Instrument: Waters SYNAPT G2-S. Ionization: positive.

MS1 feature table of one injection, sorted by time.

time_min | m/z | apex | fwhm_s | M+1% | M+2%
5.18 | 206.101 | 5.1e2 | 7 | - | -
5.18 | 136.075 | 5.0e2 | 13 | - | -
5.19 | 204.134 | 1.9e3 | 5 | - | -
5.19 | 684.201 | 7.7e2 | 17 | - | -
5.19 | 166.072 | 7.3e2 | 8 | - | -
5.19 | 212.103 | 7.2e2 | 12 | - | -
5.19 | 758.220 | 5.3e2 | 15 | - | -
5.19 | 251.036 | 4.8e2 | 11 | - | -
5.21 | 141.065 | 9.8e2 | 18 | - | -
5.21 | 435.989 | 5.1e2 | 4 | - | -
5.23 | 495.923 | 1.1e3 | 3 | - | -
5.23 | 148.004 | 9.4e2 | 4 | - | -
5.23 | 240.159 | 7.1e2 | 4 | - | -
5.23 | 458.176 | 5.5e2 | 5 | - | -
5.23 | 241.117 | 4.9e2 | 8 | - | -
5.24 | 442.202 | 1.2e3 | 5 | - | -
5.24 | 411.161 | 1.2e3 | 7 | - | -
5.24 | 515.533 | 5.8e2 | 6 | - | -
5.24 | 305.302 | 4.9e2 | 17 | - | -
5.26 | 349.965 | 2.2e3 | 4 | - | -
5.26 | 398.984 | 1.6e3 | 4 | - | -
5.26 | 562.990 | 1.2e3 | 4 | - | -
5.26 | 267.962 | 1.0e3 | 3 | - | -
5.26 | 136.940 | 8.8e2 | 3 | - | -
5.26 | 300.945 | 7.0e2 | 4 | - | -
5.26 | 464.184 | 5.5e2 | 4 | - | -
5.26 | 196.105 | 4.9e2 | 10 | - | -
5.28 | 120.966 | 2.5e3 | 8 | - | -
5.28 | 595.972 | 2.5e3 | 13 | 22 | -
5.28 | 344.983 | 1.6e3 | 8 | - | -
5.28 | 261.081 | 1.3e3 | 5 | - | -
5.28 | 162.013 | 8.7e2 | 5 | - | -
5.28 | 374.962 | 8.5e2 | 15 | - | -
5.28 | 218.087 | 8.3e2 | 9 | - | -
5.28 | 262.981 | 7.4e2 | 7 | - | -
5.28 | 829.014 | 7.2e2 | 10 | - | -
5.28 | 572.026 | 6.8e2 | 4 | - | -
5.28 | 239.099 | 5.5e2 | 5 | - | -
5.28 | 792.965 | 5.3e2 | 4 | - | -
5.28 | 431.968 | 5.1e2 | 5 | - | -
